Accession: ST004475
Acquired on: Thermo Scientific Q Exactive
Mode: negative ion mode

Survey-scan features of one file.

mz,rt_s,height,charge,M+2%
109.041,929,2.3e5,-,-
74.024,929,2.1e5,-,-
94.030,929,1.5e5,-,-
88.040,929,9.4e4,-,-
125.036,929,8.7e4,-,-
129.077,929,7.7e4,-,-
114.020,929,7.3e4,-,-
132.057,929,5.0e4,-,-
138.067,929,4.8e4,-,-
87.020,929,4.4e4,-,-
142.051,929,4.3e4,-,-
148.063,929,4.2e4,-,-
112.051,929,4.1e4,-,-
115.051,929,4.0e4,-,-
116.973,929,3.9e4,-,-
150.067,929,3.4e4,-,-
111.020,930,3.4e5,-,-
82.041,930,1.7e5,-,-
184.098,930,1.6e5,-,-
123.057,930,1.5e5,-,-
127.001,930,1.3e5,-,-
97.041,930,1.0e5,-,-
136.040,930,8.1e4,-,-
150.056,930,7.8e4,-,-
124.040,930,6.9e4,-,-
151.051,930,6.1e4,-,-
122.061,930,5.2e4,-,-
110.036,930,5.1e4,-,-
110.025,930,4.4e4,-,-
137.072,930,3.9e4,-,-
120.987,930,3.8e4,-,-
139.051,930,3.7e4,-,-
92.025,930,3.7e4,-,-
153.067,930,3.4e4,-,-
154.947,930,2.8e5,-,-
174.992,930,1.8e5,-,-
299.202,930,7.3e4,-,-
314.946,930,4.1e4,-,-
305.161,930,3.2e4,-,-
321.155,930,3.1e4,-,-
148.033,931,3.6e4,-,-
217.836,931,4.9e4,-,-
168.103,931,3.4e4,-,-
505.988,932,3.6e4,-,-
194.030,933,3.5e5,-,-
96.976,933,2.0e5,-,-
99.926,933,1.8e5,-,-
215.838,933,1.2e5,-,-
135.045,933,9.0e4,-,-
97.001,933,7.6e4,-,-
298.931,933,7.1e4,-,-
115.004,933,5.4e4,-,-
313.931,933,4.2e4,-,-
189.040,933,3.8e4,-,-
118.927,933,3.3e4,-,-
117.929,933,1.3e5,-,-
143.916,933,1.1e5,-,-
114.934,933,7.2e4,-,-
133.051,933,7.2e4,-,-
177.040,933,5.9e4,-,-
175.025,933,3.6e4,-,-
134.895,934,2.5e5,-,-
158.939,934,1.9e5,-,-
129.019,934,1.0e5,-,-
98.972,934,9.3e4,-,-
78.936,934,8.1e4,-,-
198.918,934,8.0e4,-,-
173.009,934,7.2e4,-,-
179.056,934,6.2e4,-,-
156.997,934,5.3e4,-,-
161.914,934,3.3e4,-,-
194.818,934,3.2e4,-,-
159.965,934,1.9e5,-,-
163.025,934,9.1e4,-,-
136.892,934,7.6e4,-,-
336.887,934,7.4e4,-,-
205.035,934,5.6e4,-,-
178.884,934,5.5e4,-,-
254.959,934,5.2e4,-,-
216.928,935,2.9e5,-,-
274.872,935,1.8e5,-,-
314.905,935,1.4e5,-,-
292.923,935,1.2e5,-,-
197.895,935,1.1e5,-,-
412.882,935,6.4e4,-,-
174.937,935,4.9e4,-,-
334.880,935,4.2e4,-,-
434.864,935,3.8e4,-,-
143.092,935,3.2e4,-,-
456.846,935,3.2e4,-,-
102.056,936,1.3e5,-,-
314.880,936,9.9e4,-,-
236.903,936,9.6e4,-,-
116.983,936,8.0e4,-,-
191.104,936,7.7e4,-,-
242.080,936,5.6e4,-,-
158.925,936,5.2e4,-,-
121.041,936,3.6e4,-,-
80.963,936,5.0e4,-,-
168.043,936,3.7e4,-,-
135.045,937,8.3e4,-,-
118.051,937,6.0e4,-,-
190.936,937,5.8e4,-,-
114.020,937,5.6e4,-,-
140.977,937,4.4e4,-,-
98.956,937,3.9e4,-,-
276.895,937,3.5e4,-,-
303.145,937,3.4e4,-,-
124.052,938,3.5e5,-,-
224.166,938,2.6e5,-,-
269.212,938,2.2e5,-,-
213.150,938,2.0e5,-,-
96.939,938,2.0e5,-,-
297.243,938,1.6e5,-,-
99.047,938,1.5e5,-,-
158.082,938,1.5e5,-,-
271.228,938,1.4e5,-,-
352.213,938,1.3e5,-,-
164.072,938,1.2e5,-,-
145.087,938,1.2e5,-,-
173.118,938,1.2e5,-,-
165.078,938,1.1e5,-,-
255.197,938,1.1e5,-,-
243.124,938,1.1e5,-,-
144.067,938,1.1e5,-,-
159.103,938,1.0e5,-,-
346.260,938,9.6e4,-,-
199.134,938,8.7e4,-,-
172.098,938,8.6e4,-,-
215.051,938,8.4e4,-,-
125.055,938,8.3e4,-,-
167.071,938,8.1e4,-,-
187.134,938,7.9e4,-,-
144.045,938,7.2e4,-,-
165.067,938,6.7e4,-,-
257.139,938,6.1e4,-,-
201.113,938,5.9e4,-,-
155.108,938,5.7e4,-,-
154.940,938,5.4e4,-,-
299.259,938,5.2e4,-,-
227.165,938,5.2e4,-,-
241.108,938,5.2e4,-,-
227.129,938,5.0e4,-,-
107.036,938,4.8e4,-,-
213.113,938,4.6e4,-,-
158.072,938,4.4e4,-,-
235.182,938,4.3e4,-,-
225.113,938,4.2e4,-,-
152.047,938,4.1e4,-,-
197.082,938,4.1e4,-,-
171.087,938,4.1e4,-,-
166.087,938,4.0e4,-,-
153.092,938,3.9e4,-,-
140.035,938,3.8e4,-,-
138.056,938,3.5e4,-,-
133.998,938,3.4e4,-,-
172.106,938,3.4e4,-,-
166.062,938,3.4e4,-,-
168.103,938,3.3e4,-,-
315.145,938,3.2e4,-,-
117.075,939,4.2e4,-,-
96.939,940,2.1e5,-,-
358.887,940,3.2e4,-,-
179.038,941,2.7e5,-,-
97.000,941,1.5e5,-,-
78.981,941,5.7e4,-,-
191.104,941,5.0e4,-,-
280.910,941,4.0e4,-,-
141.071,942,1.1e5,-,-
135.045,942,8.8e4,-,-
175.946,942,8.3e4,-,-
356.898,942,3.5e4,-,-
155.064,942,6.0e4,-,-
156.936,942,3.2e4,-,-
94.951,943,3.4e4,-,-
301.217,943,5.7e4,-,-
145.098,946,4.0e4,-,-
114.020,946,4.0e4,-,-
380.869,946,3.6e4,-,-
197.093,946,3.3e4,-,-
135.045,947,1.0e5,-,-
155.063,948,7.1e4,-,-
176.944,949,5.3e4,-,-
198.983,949,4.6e4,-,-
278.921,950,6.0e4,-,-
346.260,951,1.0e5,1,-
111.057,951,5.3e4,-,-
132.057,951,5.3e4,-,-
97.000,952,1.1e5,-,-
141.070,952,1.0e5,-,-
155.063,952,8.6e4,-,-
140.964,953,9.9e4,-,-
154.940,953,7.6e4,-,-
194.818,954,4.3e4,-,-
295.997,954,3.3e4,-,-
135.045,955,8.5e4,-,-
372.971,956,6.0e4,-,-
236.988,956,3.7e4,-,-
293.997,957,1.3e5,-,-
199.947,957,3.3e4,-,-
270.935,958,3.4e4,-,-
114.020,960,4.4e4,-,-
127.948,961,5.1e4,-,-
288.950,962,5.6e4,-,-
260.910,962,3.5e4,-,-
98.025,963,2.9e5,-,-
117.056,963,2.7e5,-,-
124.052,963,2.5e5,-,-
116.035,963,1.4e5,-,-
269.212,963,1.3e5,-,-
135.045,963,1.3e5,-,-
200.943,963,1.3e5,-,-
92.034,963,1.3e5,-,-
137.036,963,1.1e5,-,-
130.051,963,8.7e4,-,-
164.072,963,8.5e4,-,-
159.103,963,8.4e4,-,-
90.028,963,8.1e4,-,-
144.067,963,7.4e4,-,-
114.020,963,7.3e4,-,-
173.118,963,7.0e4,-,-
77.015,963,7.0e4,-,-
158.082,963,6.7e4,-,-
118.051,963,6.4e4,-,-
139.020,963,6.1e4,-,-
303.233,963,5.5e4,-,-
191.113,963,4.1e4,-,-
89.051,963,3.9e4,-,-
196.073,963,3.5e4,-,-
279.233,963,3.4e4,-,-
138.056,963,3.1e4,-,-
127.997,965,3.3e4,-,-
271.228,966,6.9e4,-,-
224.166,966,6.6e4,-,-
95.010,968,6.1e4,-,-
140.963,969,1.0e5,-,-
94.951,969,6.3e4,-,-
154.940,970,9.5e4,-,-
269.212,970,9.4e4,-,-
179.038,971,3.5e5,-,-
130.061,971,2.2e5,-,-
124.052,971,1.9e5,-,-
116.035,971,1.2e5,-,-
92.034,971,9.1e4,-,-
118.051,971,7.6e4,-,-
130.051,971,7.1e4,-,-
105.017,971,6.9e4,-,-
144.067,971,6.5e4,-,-
77.015,971,5.3e4,-,-
155.083,971,4.6e4,-,-
158.082,971,4.1e4,-,-
104.021,971,3.5e4,-,-
127.015,971,3.2e4,-,-
94.951,980,6.6e4,-,-
194.818,980,4.7e4,-,-
140.964,981,1.0e5,-,-
154.940,981,8.7e4,-,-
96.939,981,8.4e4,-,-
190.935,981,3.3e4,-,-
390.294,981,8.1e4,-,-
269.212,982,8.2e4,-,-
140.964,983,1.0e5,-,-
154.940,983,8.9e4,-,-
96.939,983,8.0e4,-,-
194.994,983,4.2e4,-,-
155.064,985,8.6e4,-,-
97.000,985,7.9e4,-,-
120.035,985,3.5e5,-,-
92.034,985,6.3e4,-,-
141.071,991,9.6e4,-,-
95.011,991,4.3e4,-,-
120.038,993,5.7e4,-,-
138.971,995,9.6e4,-,-
111.020,998,3.3e5,-,-
124.052,998,1.1e5,-,-
77.015,998,3.8e4,-,-
141.070,1001,1.1e5,-,-
97.000,1001,7.8e4,-,-
144.067,1002,5.1e4,-,-
158.082,1002,3.8e4,-,-
111.020,1003,3.5e5,-,-
179.038,1003,3.3e5,-,-
116.072,1003,3.2e5,-,-
94.030,1003,2.8e5,-,-
120.035,1003,2.6e5,-,-
135.045,1003,2.4e5,-,-
123.057,1003,2.0e5,-,-
124.052,1003,1.8e5,1,-
108.046,1003,1.2e5,-,-
99.047,1003,1.1e5,-,-
165.078,1003,1.0e5,-,-
124.040,1003,9.5e4,-,-
151.051,1003,9.3e4,-,-
346.260,1003,9.3e4,-,-
269.212,1003,9.1e4,-,-
111.057,1003,9.0e4,-,-
125.036,1003,8.8e4,-,-
132.057,1003,8.6e4,-,-
137.072,1003,8.2e4,-,-
213.150,1003,7.5e4,-,-
138.067,1003,6.9e4,-,-
297.243,1003,6.6e4,-,-
164.072,1003,6.0e4,-,-
224.166,1003,5.9e4,-,-
165.067,1003,5.7e4,-,-
112.051,1003,5.5e4,-,-
299.202,1003,5.4e4,-,-
137.061,1003,5.3e4,-,-
163.076,1003,5.1e4,-,-
271.228,1003,5.1e4,-,-
153.067,1003,5.0e4,-,-
148.063,1003,4.4e4,-,-
92.034,1003,4.3e4,-,-
127.051,1003,4.2e4,-,-
109.030,1003,4.1e4,-,-
118.051,1003,3.8e4,-,-
152.083,1003,3.6e4,-,-
121.072,1003,3.5e4,-,-
391.021,1003,3.5e4,-,-
235.181,1003,3.5e4,-,-
196.073,1003,3.3e4,-,-
141.067,1003,3.2e4,-,-
120.035,1006,3.5e5,-,-
97.000,1006,7.7e4,-,-
120.038,1006,4.8e4,-,-
155.064,1007,8.1e4,-,-
95.011,1007,6.5e4,-,-
141.071,1007,9.4e4,-,-
111.057,1007,3.1e4,-,-
152.986,1009,3.5e4,-,-
194.994,1010,3.8e4,-,-
253.924,1010,3.7e4,-,-
140.964,1010,9.9e4,-,-
120.987,1010,3.4e4,-,-
157.006,1011,1.1e5,-,-
124.052,1013,1.6e5,-,-
116.035,1013,1.3e5,-,-
92.034,1013,9.4e4,-,-
130.051,1013,7.6e4,-,-
90.028,1013,7.2e4,-,-
118.051,1013,4.9e4,-,-
191.113,1013,4.3e4,-,-
158.082,1013,4.3e4,-,-
127.997,1013,3.3e4,-,-
172.098,1013,3.1e4,-,-
140.964,1014,1.0e5,-,-
96.939,1014,7.3e4,-,-
94.951,1015,7.8e4,-,-
155.063,1018,8.8e4,-,-
76.970,1019,2.6e5,-,-
140.963,1021,9.8e4,-,-
154.939,1021,8.4e4,-,-
96.939,1021,6.8e4,-,-
269.212,1021,9.8e4,-,-
271.228,1021,5.8e4,-,-
227.005,1023,4.5e4,-,-
194.994,1023,3.4e4,-,-
94.030,1023,3.6e5,-,-
109.041,1023,3.5e5,-,-
130.061,1023,2.9e5,-,-
123.057,1023,2.7e5,-,-
120.035,1023,2.2e5,-,-
135.045,1023,2.2e5,-,-
108.046,1023,1.8e5,-,-
137.072,1023,1.1e5,-,-
125.036,1023,1.1e5,-,-
124.052,1023,1.1e5,-,-
132.057,1023,1.1e5,-,-
111.056,1023,9.1e4,-,-
99.047,1023,8.3e4,-,-
151.051,1023,8.0e4,-,-
94.951,1023,7.8e4,-,-
124.040,1023,7.3e4,-,-
144.045,1023,7.2e4,-,-
96.939,1023,7.1e4,-,-
138.067,1023,7.1e4,-,-
151.061,1023,7.1e4,-,-
97.041,1023,6.2e4,-,-
165.078,1023,6.1e4,-,-
118.030,1023,6.0e4,-,-
150.067,1023,5.9e4,-,-
112.051,1023,5.8e4,-,-
297.243,1023,5.4e4,-,-
165.067,1023,5.4e4,-,-
122.061,1023,5.0e4,-,-
91.030,1023,4.0e4,-,-
153.067,1023,3.7e4,-,-
205.160,1023,3.7e4,-,-
105.046,1023,3.4e4,-,-
155.083,1023,3.3e4,-,-
138.056,1023,3.1e4,-,-
346.260,1024,5.4e4,-,-
135.045,1026,9.1e4,-,-
120.035,1029,3.6e5,-,-
158.082,1029,3.5e4,-,-
95.011,1030,7.7e4,-,-
97.001,1030,6.6e4,-,-
76.970,1031,2.8e5,-,-
269.212,1033,8.7e4,-,-
262.953,1040,3.4e4,-,-
